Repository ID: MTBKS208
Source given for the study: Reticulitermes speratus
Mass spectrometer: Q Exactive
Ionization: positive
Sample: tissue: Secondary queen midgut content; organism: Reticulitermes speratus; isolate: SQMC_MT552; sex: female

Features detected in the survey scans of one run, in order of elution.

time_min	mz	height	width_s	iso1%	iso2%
44.70	934.7712	2.9e4	16	-	-
44.70	706.7081	2.5e4	7	-	-
44.73	842.7244	1.1e5	30	54	-
44.73	863.6539	5.1e4	25	64	-
44.73	1000.8032	3.2e4	9	-	-
44.73	874.7502	3.0e4	7	-	-
44.73	323.9571	2.3e4	81	-	-
44.73	283.2630	2.3e4	80	-	-
44.73	533.8428	2.1e4	20	-	-
44.76	357.9273	2.1e4	16	-	-
44.79	761.6062	7.2e4	8	-	-
44.79	857.6645	5.7e4	16	79	-
44.83	1351.3716	3.4e4	10	-	-
44.83	490.3178	3.2e4	17	-	-
44.83	925.7823	3.0e4	8	-	-
44.83	762.2201	2.4e4	65	-	-
44.83	403.0017	2.4e4	100	-	-
44.83	304.1932	2.3e4	34	-	-
44.86	640.6252	5.5e4	12	-	-
44.86	577.5192	5.2e4	12	-	-
44.86	881.6643	3.4e4	12	-	-
44.86	916.5699	3.0e4	50	-	-
44.86	481.9378	2.5e4	12	-	-
44.89	894.7561	6.7e4	12	59	-
44.89	446.2916	2.7e4	16	-	-
44.89	891.6698	2.5e4	8	-	-
44.89	305.2423	2.5e4	46	-	-
44.93	884.7553	5.7e4	10	-	-
44.93	833.7421	4.1e4	14	-	-
44.93	335.2215	3.0e4	37	-	-
44.93	267.1590	2.4e4	48	-	-
44.93	303.2168	2.3e4	20	-	-
44.93	399.9797	2.2e4	115	-	-
44.96	883.6797	1.2e5	16	62	-
44.96	919.6902	9.1e4	10	-	-
44.96	954.7464	8.2e4	27	-	-
44.96	902.7154	5.8e4	10	-	-
44.96	295.0035	5.3e4	493	-	-
44.96	603.5348	4.9e4	12	-	-
44.96	915.7279	2.7e4	10	-	-
44.99	972.7234	3.5e4	21	-	-
45.02	927.7276	8.6e4	12	58	-
45.02	945.7055	7.3e4	13	30	-
45.02	287.0738	4.1e4	224	-	-
45.02	833.5402	3.1e4	10	-	-
45.06	812.6110	1.3e5	10	-	-
45.06	477.2235	2.9e4	80	-	-
45.06	263.0913	2.5e4	222	-	-
45.06	278.1598	2.2e4	41	-	-
45.09	708.7235	6.4e4	12	49	-
45.09	835.6793	2.8e4	13	-	-
45.09	304.2715	2.3e4	19	-	-
45.09	379.2492	2.2e4	23	-	-
45.12	851.6537	8.4e4	16	52	-
45.12	752.7498	6.8e4	12	49	-
45.12	908.7499	3.9e4	8	-	-
45.15	775.6227	7.2e4	10	42	-
45.15	877.6689	5.0e4	12	-	-
45.15	905.6862	2.5e4	17	-	-
45.19	785.6639	1.2e5	17	66	27
45.19	884.7569	6.2e4	6	46	-
45.19	816.6435	4.4e4	14	-	-
45.22	953.7430	8.5e4	27	-	-
45.22	850.7497	4.3e4	17	76	-
45.22	889.7698	3.6e4	8	-	-
45.22	423.7769	2.8e4	35	-	-
45.25	931.7007	1.1e5	12	58	23
45.25	265.1321	1.1e5	779	-	-
45.25	654.6402	5.1e4	10	-	-
45.25	748.7188	4.0e4	14	53	-
45.25	915.7275	3.5e4	8	-	-
45.25	290.9126	2.3e4	82	-	-
45.25	309.8576	2.2e4	41	-	-
45.28	868.7397	5.9e4	15	52	-
45.28	766.6511	5.8e4	10	56	-
45.28	957.7169	3.9e4	27	63	-
45.28	304.1936	2.5e4	11	-	-
45.28	270.2142	2.4e4	66	-	-
45.32	270.2791	3.4e4	113	-	-
45.32	854.7234	3.2e4	11	-	-
45.32	334.8814	2.3e4	74	-	-
45.35	277.9099	2.3e4	100	-	-
45.38	880.7409	7.7e4	6	41	-
45.38	901.6691	3.9e4	8	-	-
45.38	414.2697	3.8e4	102	-	-
45.41	609.3889	2.6e4	21	-	-
45.44	457.2718	3.4e4	21	-	-
45.48	304.1893	2.5e4	19	-	-
45.51	849.6949	1.3e5	16	56	-
45.51	837.6950	7.9e4	35	-	-
45.54	811.6791	1.1e5	37	67	24
45.54	936.7877	9.5e4	14	53	29
45.54	830.6606	3.0e4	16	-	-
45.54	304.2998	2.6e4	100	-	-
45.54	694.6145	2.4e4	8	-	-
45.54	875.7100	2.3e4	13	-	-
45.57	891.6852	6.6e4	23	58	-
45.64	722.7387	3.6e4	14	-	-
45.64	241.1797	2.4e4	71	-	-
45.64	303.2170	2.2e4	37	-	-
45.67	917.7003	8.1e4	14	78	71
45.67	766.7655	2.6e4	10	-	-
45.67	252.9973	2.4e4	53	-	-
45.70	304.2337	4.0e4	12	-	-
45.70	714.4295	2.5e4	26	-	-
45.73	879.6852	9.8e4	12	54	-
45.73	863.7111	3.3e4	20	62	-
45.73	790.5897	2.5e4	47	-	-
45.73	239.1277	2.5e4	188	-	-
45.73	490.3176	2.4e4	35	-	-
45.77	882.7334	6.8e4	10	-	-
45.77	304.9997	2.4e4	51	-	-
45.77	734.7391	2.4e4	8	-	-
45.77	279.2317	2.3e4	113	-	-
45.77	715.4312	2.2e4	16	-	-
45.80	571.9051	9.6e4	10	-	-
45.80	513.8429	9.0e4	10	-	-
45.80	633.9578	4.2e4	6	-	-
45.80	392.9938	2.7e4	206	-	-
45.87	789.6380	9.6e4	22	52	-
45.87	773.6631	3.7e4	22	-	-
45.90	838.6976	4.5e4	35	-	-
45.90	920.7104	3.3e4	18	-	-
45.94	893.6997	9.3e4	12	87	-
45.94	304.2662	6.4e4	24	-	-
45.94	864.7663	5.4e4	12	55	-
45.97	912.7878	3.8e4	21	48	-
45.97	680.4810	3.5e4	64	-	-
45.97	549.4881	3.0e4	36	-	-
45.97	347.9934	2.7e4	88	-	-
45.97	337.1960	2.6e4	14	-	-
45.97	243.0427	2.3e4	144	-	-
46.00	239.1430	3.6e4	72	-	-
46.00	521.4567	3.3e4	16	-	-
46.00	401.2622	2.4e4	31	-	-
46.00	328.0814	2.4e4	80	-	-
46.03	668.6562	5.1e4	10	-	-
46.03	687.2025	3.7e4	48	-	-
46.03	327.9042	3.4e4	53	-	-
46.07	750.7338	3.0e4	12	-	-
46.07	229.1434	2.4e4	179	-	-
46.07	223.1691	2.3e4	43	-	-
46.07	344.0344	2.3e4	74	-	-
46.07	303.2169	2.1e4	61	-	-
46.13	262.0687	2.3e4	36	-	-
46.16	304.2663	6.3e4	51	-	-
46.16	736.7541	5.5e4	12	43	-
46.16	787.6791	3.8e4	24	68	-
46.16	447.3469	2.1e4	57	-	-
46.19	803.6537	8.6e4	14	56	27
46.19	959.7330	4.7e4	14	64	-
46.19	780.7807	3.6e4	12	-	-
46.23	939.8063	9.5e4	12	32	-
46.23	923.7898	5.8e4	16	-	-
46.23	884.7714	5.0e4	29	51	-
46.23	468.3045	3.6e4	47	-	-
46.23	320.2069	3.1e4	16	-	-
46.26	246.1700	3.3e4	93	-	-
46.26	315.2527	2.5e4	22	-	-
46.29	225.1485	3.1e4	61	-	-
46.29	547.4725	3.0e4	8	-	-
46.29	387.1359	2.7e4	12	-	-
46.29	490.3177	2.4e4	26	-	-
46.29	229.1992	2.4e4	47	-	-
46.33	922.7873	8.6e4	16	-	-
46.33	360.9906	3.9e4	33	-	-
46.33	943.7167	3.3e4	10	-	-
46.33	247.0937	2.7e4	69	-	-
46.33	313.2736	2.4e4	112	-	-
46.33	243.1590	2.3e4	34	-	-
46.33	278.1597	2.3e4	53	-	-
46.33	335.2214	2.2e4	133	-	-
46.43	924.8027	9.6e4	10	78	-
46.43	239.1640	3.0e4	71	-	-
46.46	237.1373	2.2e4	119	-	-
46.46	244.0605	2.1e4	120	-	-
46.49	788.4481	3.6e4	24	67	-
46.49	293.8840	3.2e4	37	-	-
46.49	696.4387	2.3e4	41	-	-
46.49	447.3471	2.2e4	27	-	-
46.56	682.6718	4.0e4	27	-	-
46.59	948.7817	3.1e4	7	-	-
46.59	927.8082	3.1e4	15	-	-
46.62	750.7695	2.2e4	7	-	-
46.65	973.7485	9.6e4	12	75	25
46.65	896.7195	8.9e4	8	-	-
46.65	957.7741	3.2e4	17	-	-
46.69	922.7358	9.8e4	8	-	-
46.69	905.7568	4.3e4	9	-	-
46.69	231.1591	2.5e4	45	-	-
46.72	907.7165	1.1e5	11	72	32
46.72	891.7418	4.8e4	11	73	-
46.72	362.0454	2.9e4	84	-	-
46.72	311.1102	2.8e4	89	-	-
46.75	379.0976	4.1e4	17	-	-
46.75	304.2717	2.5e4	25	-	-
46.81	395.0714	3.4e4	31	-	-
46.85	259.0788	4.2e4	156	-	-
46.85	912.8023	3.5e4	44	-	-
46.85	230.2478	2.6e4	388	-	-
